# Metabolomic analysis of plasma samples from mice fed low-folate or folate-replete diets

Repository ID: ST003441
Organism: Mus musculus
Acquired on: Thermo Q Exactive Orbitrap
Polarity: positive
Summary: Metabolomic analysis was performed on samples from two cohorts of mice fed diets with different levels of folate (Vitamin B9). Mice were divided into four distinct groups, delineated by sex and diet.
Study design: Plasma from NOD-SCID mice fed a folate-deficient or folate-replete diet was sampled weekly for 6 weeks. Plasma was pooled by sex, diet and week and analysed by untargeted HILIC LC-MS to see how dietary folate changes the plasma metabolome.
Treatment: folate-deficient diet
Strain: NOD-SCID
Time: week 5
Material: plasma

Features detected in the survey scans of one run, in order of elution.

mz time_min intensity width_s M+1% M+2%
746.604 3.49 1.3e5 49 - -
233.092 3.51 5.3e5 19 - -
112.051 3.51 4.5e5 19 - -
242.284 3.51 2.6e5 49 - -
193.159 3.51 1.1e5 15 - -
873.772 3.51 1.1e5 18 - -
744.588 3.51 1.1e5 17 - -
271.166 3.51 9.4e4 43 - -
213.160 3.51 9.3e4 49 - -
286.103 3.53 5.1e5 17 - -
211.144 3.53 4.2e5 18 - -
898.783 3.53 1.7e5 30 - -
279.134 3.53 1.4e5 38 - -
153.132 3.53 1.4e5 84 - -
128.082 3.53 1.3e5 13 - -
136.087 3.53 1.3e5 14 - -
97.076 3.53 1.2e5 10 - -
287.160 3.53 1.0e5 21 - -
156.077 3.53 9.8e4 42 - -
792.551 3.53 9.4e4 24 - -
308.085 3.53 8.9e4 13 - -
135.085 3.55 5.1e5 13 - -
127.039 3.55 4.6e5 17 - -
139.075 3.55 1.2e5 63 - -
831.571 3.55 1.0e5 24 - -
897.772 3.55 9.0e4 23 - -
263.103 3.57 4.0e5 27 - -
212.015 3.57 1.4e5 30 - -
98.984 3.57 1.1e5 71 - -
860.545 3.57 1.0e5 10 - -
770.566 3.57 9.9e4 7 - -
137.082 3.59 1.3e5 7 - -
841.401 3.59 1.1e5 5 - -
621.814 3.59 1.0e5 17 - -
838.557 3.59 1.0e5 51 - -
137.071 3.59 8.8e4 18 - -
142.086 3.61 4.3e5 33 - -
84.508 3.61 3.7e5 17 - -
160.097 3.61 3.2e5 18 - -
85.028 3.61 2.2e5 14 - -
